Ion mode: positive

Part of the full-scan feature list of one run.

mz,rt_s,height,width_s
526.432,853,1.3e2,27
570.459,853,1.3e2,64
182.968,860,1.7e2,32
270.279,894,1.4e2,13
182.968,898,1.9e2,5
282.278,899,2.3e2,13
466.437,904,1.2e2,28
466.432,908,1.2e2,14
621.271,909,6.4e2,10
620.264,909,3.7e2,9
223.990,909,1.5e2,84
496.485,911,1.2e2,3
186.979,911,1.6e2,20
141.987,911,1.2e2,12
112.016,912,5.3e2,58
494.472,912,1.5e2,16
111.523,914,1.9e2,49
526.430,914,1.2e2,25
186.980,915,1.6e2,23
614.496,915,1.3e2,15
111.016,916,9.2e2,117
110.019,916,2.2e2,69
480.452,916,1.4e2,61
508.485,917,1.7e2,21
112.519,918,1.2e2,44
100.509,919,3.1e2,45
518.472,919,1.2e2,19
140.997,919,1.5e2,72
113.966,919,1.4e2,51
494.470,920,1.7e2,37
534.500,920,1.5e2,10
534.504,920,1.3e2,17
593.277,920,1.2e2,8
492.453,921,1.2e2,74
468.451,922,1.3e2,13
184.987,923,3.0e2,81
139.989,923,3.3e2,54
182.974,923,3.0e2,70
143.962,923,1.7e2,62
532.483,924,1.3e2,19
466.435,924,1.2e2,4
572.470,925,1.4e2,10
534.506,926,1.6e2,3
524.517,927,1.4e2,13
466.428,928,1.2e2,6
614.492,929,1.4e2,11
506.470,930,1.5e2,87
578.559,930,1.2e2,5
482.469,930,1.4e2,4
223.989,931,1.3e2,37
532.486,931,1.3e2,27
546.503,932,1.3e2,17
496.482,934,1.9e2,12
528.414,934,1.4e2,6
518.468,936,1.2e2,22
508.484,936,2.0e2,58
510.499,936,1.9e2,38
564.544,936,1.6e2,4
510.505,937,1.6e2,3
512.514,939,1.2e2,13
578.560,939,1.2e2,6
141.961,940,3.4e2,73
566.566,941,1.3e2,20
338.343,942,1.2e2,18
520.487,943,1.7e2,60
496.485,943,1.6e2,6
532.490,944,1.4e2,4
588.544,944,1.2e2,6
536.518,944,2.2e2,56
438.383,944,1.2e2,3
594.594,944,1.2e2,6
496.476,945,1.9e2,19
614.508,945,1.8e2,3
522.502,945,2.1e2,47
410.353,945,1.3e2,57
538.532,947,2.0e2,56
546.502,947,1.5e2,14
498.499,947,1.2e2,20
658.512,948,1.3e2,5
548.517,948,2.0e2,67
566.560,948,1.7e2,11
496.484,949,1.6e2,5
494.467,949,1.5e2,16
560.517,949,1.4e2,60
454.385,949,1.4e2,5
512.521,950,1.2e2,15
614.503,951,1.8e2,4
574.531,951,1.6e2,42
440.363,951,2.0e2,43
540.547,951,1.5e2,29
395.222,951,1.4e2,8
588.548,951,1.3e2,27
408.928,952,1.6e2,8
562.533,952,1.9e2,42
534.502,952,1.9e2,51
570.469,952,1.7e2,9
406.932,952,1.3e2,6
550.533,953,2.1e2,75
482.439,953,2.0e2,6
496.477,953,1.6e2,24
480.448,953,1.2e2,11
526.533,953,1.4e2,36
592.576,954,1.5e2,5
528.421,954,2.0e2,3
658.521,955,1.4e2,21
606.593,955,1.4e2,28
602.564,955,1.2e2,44
522.499,956,1.8e2,36
510.492,956,1.6e2,3
568.578,956,1.3e2,10
620.614,956,1.3e2,6
524.514,956,2.1e2,58
556.456,956,1.3e2,33
563.533,957,1.2e2,5
498.405,958,1.2e2,8
578.564,958,2.1e2,45
580.577,958,1.6e2,41
424.366,958,1.2e2,11
608.615,958,1.2e2,4
468.414,959,1.7e2,5
594.597,959,1.3e2,14
576.547,960,1.8e2,53
552.548,960,2.0e2,38
482.428,960,1.9e2,4
534.497,960,1.5e2,10
594.592,960,1.4e2,18
600.511,960,1.4e2,4
604.577,960,1.4e2,17
566.563,961,1.9e2,70
284.296,962,1.5e2,9
590.564,963,1.6e2,39
554.561,963,1.5e2,31
531.420,963,2.3e2,12
531.411,964,2.3e2,7
310.309,964,3.9e2,6
568.573,966,1.5e2,12
482.429,966,1.9e2,20
520.481,968,1.3e2,29
498.403,968,1.3e2,4
536.512,968,1.8e2,3
604.583,969,1.4e2,5
494.468,969,1.3e2,8
445.326,969,1.2e2,9
570.466,970,1.9e2,23
562.531,970,1.8e2,28
572.465,970,1.8e2,5
608.609,970,1.3e2,46
564.548,971,2.3e2,83
401.289,972,1.3e2,23
410.354,972,1.6e2,45
592.580,973,1.7e2,43
556.452,973,1.3e2,23
526.433,973,1.7e2,80
445.331,974,1.2e2,4
454.379,974,1.6e2,7
604.578,975,1.4e2,13
618.593,975,1.3e2,33
588.543,976,1.2e2,6
540.544,977,1.3e2,4
568.576,977,1.2e2,6
468.395,977,1.6e2,6
628.200,978,2.0e2,4
580.578,978,1.6e2,38
401.288,978,1.3e2,5
615.508,978,1.2e2,9
572.440,978,1.4e2,4
424.375,978,1.2e2,4
697.442,979,1.2e2,3
608.608,980,1.5e2,18
529.425,980,1.4e2,27
491.410,980,1.2e2,8
606.593,981,1.6e2,29
607.289,981,5.1e3,5
606.284,981,1.6e3,6
1213.582,981,3.1e2,4
1212.572,981,1.5e2,3
440.360,982,2.2e2,36
655.280,982,1.9e2,5
639.282,982,1.6e2,4
629.273,982,1.4e2,3
498.399,982,1.4e2,13
396.339,982,1.6e2,18
594.592,983,1.4e2,11
534.499,983,1.2e2,9
538.533,983,1.6e2,6
401.292,983,1.3e2,4
702.542,983,1.2e2,15
438.387,984,1.3e2,17
564.543,984,1.5e2,6
920.694,984,1.5e2,7
876.667,985,1.9e2,8
468.392,985,1.5e2,9
618.592,986,1.3e2,32
554.559,986,1.2e2,18
573.442,986,1.2e2,11
536.511,986,1.4e2,3
482.420,987,1.7e2,8
570.462,987,1.7e2,8
424.370,987,1.5e2,50
441.365,987,1.2e2,10
832.642,987,2.6e2,8
590.561,988,1.6e2,30
604.573,988,1.4e2,16
538.527,989,1.4e2,9
600.507,989,1.3e2,6
788.614,989,3.3e2,8
746.576,989,1.2e2,15
101.070,990,4.0e2,127
578.562,990,1.7e2,26
793.565,990,1.3e2,7
744.587,991,3.9e2,7
572.446,991,1.6e2,15
454.377,991,1.6e2,9
594.586,991,1.5e2,6
572.455,992,1.7e2,7
536.513,992,1.4e2,16
700.562,993,4.3e2,7
447.323,993,3.5e2,5
542.436,993,1.3e2,23
586.486,994,1.3e2,4
656.536,995,4.6e2,8
594.595,995,1.3e2,12
538.535,995,1.3e2,6
454.382,996,1.7e2,18
612.509,996,3.9e2,7
573.441,996,1.4e2,5
548.513,997,1.3e2,19
617.471,997,1.3e2,2
568.481,998,3.8e2,7
538.504,998,2.0e2,5
524.466,999,3.0e2,3
573.449,999,1.6e2,6
529.425,1000,1.9e2,83
401.287,1000,1.5e2,17
481.438,1000,1.3e2,12
566.568,1000,1.3e2,6
485.386,1001,1.9e2,98
447.345,1001,1.5e2,8
489.379,1001,1.3e2,4
480.430,1001,1.9e2,11
614.497,1001,1.7e2,3
441.361,1001,1.7e2,7
494.452,1001,1.5e2,17
391.278,1002,2.0e3,4
392.288,1002,6.6e2,4
149.023,1002,5.1e2,4
803.550,1002,3.1e2,4
279.159,1002,3.0e2,4
167.035,1002,1.8e2,4
413.267,1002,6.0e2,4
393.301,1003,2.9e2,6
522.497,1003,1.2e2,12
371.313,1004,3.2e2,4
925.279,1004,2.1e2,7
924.276,1004,2.0e2,8
594.586,1005,1.5e2,3
542.444,1005,1.2e2,8
485.381,1006,1.2e2,4
576.539,1006,1.2e2,4
556.446,1006,1.2e2,6
614.180,1006,1.5e2,4
396.334,1006,1.4e2,5
610.186,1007,1.7e3,8
624.202,1007,2.6e2,8
572.451,1007,1.6e2,13
538.524,1007,1.4e2,9
468.402,1007,1.6e2,19
454.377,1007,1.5e2,9
445.325,1007,1.5e2,46
600.496,1007,1.3e2,8
440.358,1008,2.0e2,5
606.591,1008,1.5e2,15
620.608,1008,1.4e2,14
536.504,1008,1.2e2,5
542.434,1009,1.3e2,13
510.499,1009,1.2e2,17
556.455,1009,1.3e2,7
571.468,1009,1.2e2,6
410.351,1010,1.5e2,8
628.540,1011,1.3e2,6
392.294,1011,1.3e2,10
572.459,1012,1.7e2,5
578.558,1012,1.5e2,6
491.413,1012,1.2e2,8
441.367,1013,1.2e2,4
482.420,1013,1.7e2,8
590.559,1013,1.4e2,4
410.356,1013,1.3e2,5
534.492,1014,1.2e2,5
615.510,1014,1.2e2,5
608.612,1015,1.3e2,5
512.408,1015,1.2e2,7
536.164,1016,2.4e3,6
550.182,1016,1.8e2,5
519.142,1016,1.2e2,5
541.141,1017,1.2e2,6
658.521,1018,1.9e2,28
566.554,1019,1.6e2,2
834.584,1019,1.2e2,3
764.535,1019,1.1e3,3
769.490,1019,5.4e2,3
585.458,1019,2.8e2,3
778.556,1019,2.4e2,4
738.484,1019,1.6e2,3
785.470,1019,1.3e2,3
614.492,1020,1.7e2,9
702.219,1021,1.9e2,4
703.217,1021,1.5e2,3
510.490,1022,1.2e2,7
536.513,1022,1.5e2,4
600.504,1022,1.4e2,3
498.402,1022,1.4e2,30
624.623,1022,1.3e2,5
494.454,1022,1.2e2,12
636.639,1023,1.4e2,23
582.589,1023,1.4e2,38
670.582,1023,1.2e2,7
675.679,1023,6.2e2,3
594.589,1023,2.0e2,25
526.434,1023,1.8e2,52
615.509,1023,1.5e2,7
441.367,1023,1.3e2,6
338.324,1024,2.4e3,2
339.342,1024,1.1e3,5
528.417,1024,2.4e2,98
340.356,1024,2.1e2,4
550.526,1024,1.9e2,47
608.606,1024,1.8e2,58
468.402,1024,1.8e2,7
228.195,1024,1.8e2,5
338.788,1024,1.4e2,3
321.314,1024,1.3e2,4
560.506,1024,1.3e2,19
452.399,1024,1.2e2,12
479.422,1024,1.2e2,26
601.489,1024,1.2e2,11
228.197,1024,1.6e2,5
512.416,1024,1.5e2,91
531.432,1024,1.5e2,9
527.430,1024,1.4e2,26
642.563,1024,1.2e2,4
684.587,1024,1.2e2,3
465.406,1024,1.2e2,13
557.451,1024,1.2e2,8
440.362,1025,2.7e2,74
606.587,1025,1.9e2,17
563.494,1025,1.8e2,6
379.305,1025,1.3e2,84
424.363,1025,1.3e2,4
517.432,1025,1.2e2,17
592.576,1025,1.9e2,64
556.454,1025,1.5e2,23
447.356,1025,1.3e2,17
463.395,1025,1.2e2,28
459.354,1025,1.2e2,16
482.413,1026,2.0e2,11
648.640,1026,1.2e2,14
449.380,1026,1.2e2,19
614.497,1026,2.1e2,5
578.559,1026,2.0e2,24
590.556,1026,1.7e2,13
634.621,1026,1.7e2,33
658.517,1026,1.6e2,24
542.440,1026,1.5e2,17
554.561,1026,1.3e2,41
493.432,1026,1.2e2,9
487.380,1027,1.4e2,49
513.417,1027,1.2e2,18
596.607,1028,1.7e2,15
548.505,1028,1.6e2,11
632.606,1028,1.4e2,35
601.499,1028,1.3e2,4
546.489,1028,1.2e2,8
563.483,1028,1.8e2,7
508.476,1028,1.5e2,16
648.632,1029,1.3e2,11
473.373,1029,1.2e2,11
493.442,1029,1.2e2,17
484.387,1029,2.9e2,88
570.468,1029,2.1e2,61
566.561,1029,1.8e2,16
618.589,1029,1.7e2,48
357.262,1029,1.4e2,35
571.471,1029,1.3e2,5
424.370,1029,1.3e2,17
602.555,1029,1.3e2,19
557.457,1029,1.2e2,12
505.442,1029,1.2e2,8
366.320,1030,1.2e2,17
532.468,1030,1.2e2,5
630.584,1030,1.2e2,6
580.574,1030,1.7e2,3
562.525,1031,1.6e2,44
494.455,1031,1.2e2,20
480.438,1031,1.2e2,10
522.496,1031,1.4e2,20
574.524,1031,1.2e2,30
519.458,1031,1.2e2,20
604.574,1032,1.7e2,67
468.402,1032,1.7e2,6
